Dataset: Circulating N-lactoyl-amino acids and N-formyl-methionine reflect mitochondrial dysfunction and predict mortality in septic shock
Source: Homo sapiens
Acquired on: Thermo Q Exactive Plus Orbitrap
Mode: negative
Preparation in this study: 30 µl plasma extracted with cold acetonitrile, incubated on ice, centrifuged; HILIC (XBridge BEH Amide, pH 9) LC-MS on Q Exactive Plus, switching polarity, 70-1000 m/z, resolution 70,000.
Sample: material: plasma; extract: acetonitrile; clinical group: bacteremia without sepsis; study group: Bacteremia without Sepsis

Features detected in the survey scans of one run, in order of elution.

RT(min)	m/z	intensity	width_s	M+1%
2.81	140.046	5.8e4	13	-
2.81	207.013	4.9e4	8	-
2.81	89.035	4.2e4	21	-
2.81	293.054	3.7e4	15	-
2.81	125.036	3.4e4	24	-
2.81	276.044	2.6e4	7	-
2.83	538.039	7.4e4	11	-
2.83	320.851	7.4e4	11	-
2.83	300.039	5.8e4	22	-
2.83	268.067	5.2e4	8	-
2.83	250.882	5.0e4	11	-
2.83	166.957	4.9e4	9	-
2.83	920.042	3.8e4	10	-
2.83	297.170	3.7e4	9	-
2.83	258.992	3.6e4	8	-
2.83	274.087	3.6e4	16	-
2.83	317.099	3.4e4	6	-
2.83	348.104	3.3e4	8	-
2.83	163.061	3.2e4	7	-
2.83	139.051	2.8e4	26	-
2.83	276.899	2.6e4	7	-
2.83	86.008	2.4e4	23	-
2.83	265.057	2.4e4	14	-
2.85	143.108	5.3e5	5	12
2.85	89.990	5.4e4	12	-
2.85	131.974	4.8e4	18	-
2.85	271.077	3.8e4	16	-
2.85	135.056	2.9e4	11	-
2.85	160.911	2.5e4	23	-
2.87	581.056	6.1e5	11	24
2.87	87.000	2.8e4	12	-
2.88	549.011	7.7e5	8	19
2.88	645.050	5.3e5	11	28
2.88	114.997	3.4e5	37	-
2.88	122.025	5.1e4	92	-
2.88	127.020	4.0e4	19	-
2.88	213.078	3.4e4	31	-
2.88	372.971	3.3e4	8	-
2.88	229.002	2.8e4	12	-
2.88	122.000	2.2e4	17	-
2.90	73.030	5.4e5	41	-
2.90	693.122	8.8e4	13	36
2.90	71.050	4.9e4	25	-
2.90	133.050	4.4e4	25	-
2.90	282.252	3.1e4	26	-
2.90	234.976	3.0e4	21	-
2.92	929.535	5.8e4	7	63
2.92	293.997	5.7e4	10	-
2.92	383.047	5.0e4	7	-
2.92	90.023	4.4e4	10	-
2.92	349.063	2.2e4	7	-
2.94	929.034	2.8e5	31	50
2.94	563.020	2.2e5	13	23
2.94	294.993	2.0e5	11	-
2.94	566.031	2.0e5	14	20
2.94	117.059	7.4e4	26	-
2.94	117.052	7.1e4	6	-
2.94	119.068	4.3e4	18	-
2.94	117.098	4.1e4	18	-
2.94	358.997	3.8e4	24	-
2.94	578.993	3.6e4	13	-
2.94	945.008	3.3e4	6	-
2.94	110.000	2.4e4	7	-
2.96	151.061	4.2e5	11	8
2.96	200.017	2.0e5	10	-
2.96	125.024	1.4e5	23	-
2.96	197.007	9.4e4	12	-
2.96	203.027	8.8e4	11	-
2.96	199.059	4.7e4	20	-
2.96	117.013	4.1e4	13	-
2.96	499.291	3.2e4	7	-
2.96	151.996	2.8e4	10	-
2.96	299.033	2.8e4	6	-
2.96	138.020	2.6e4	22	-
2.96	157.049	2.5e4	7	-
2.96	331.176	2.4e4	12	-
2.96	449.311	2.2e4	6	-
2.99	255.060	6.2e5	9	7
2.99	343.023	4.2e5	15	-
2.99	128.029	3.2e5	19	-
2.99	134.895	2.6e5	6	-
2.99	131.035	1.6e5	28	-
2.99	226.951	1.5e5	9	-
2.99	136.891	8.0e4	7	-
2.99	319.053	5.3e4	12	-
2.99	538.000	4.8e4	9	-
2.99	221.999	4.6e4	9	-
2.99	91.040	3.8e4	9	-
2.99	239.080	3.6e4	17	-
2.99	951.015	2.9e4	5	-
2.99	239.082	2.9e4	11	-
2.99	477.000	2.6e4	23	-
3.01	284.089	4.2e5	10	11
3.01	113.024	2.7e5	21	-
3.01	161.045	2.6e5	36	-
3.01	118.041	2.5e5	31	-
3.01	169.012	1.7e5	22	-
3.01	172.022	1.6e5	18	-
3.01	136.052	1.3e5	21	-
3.01	272.995	1.1e5	14	-
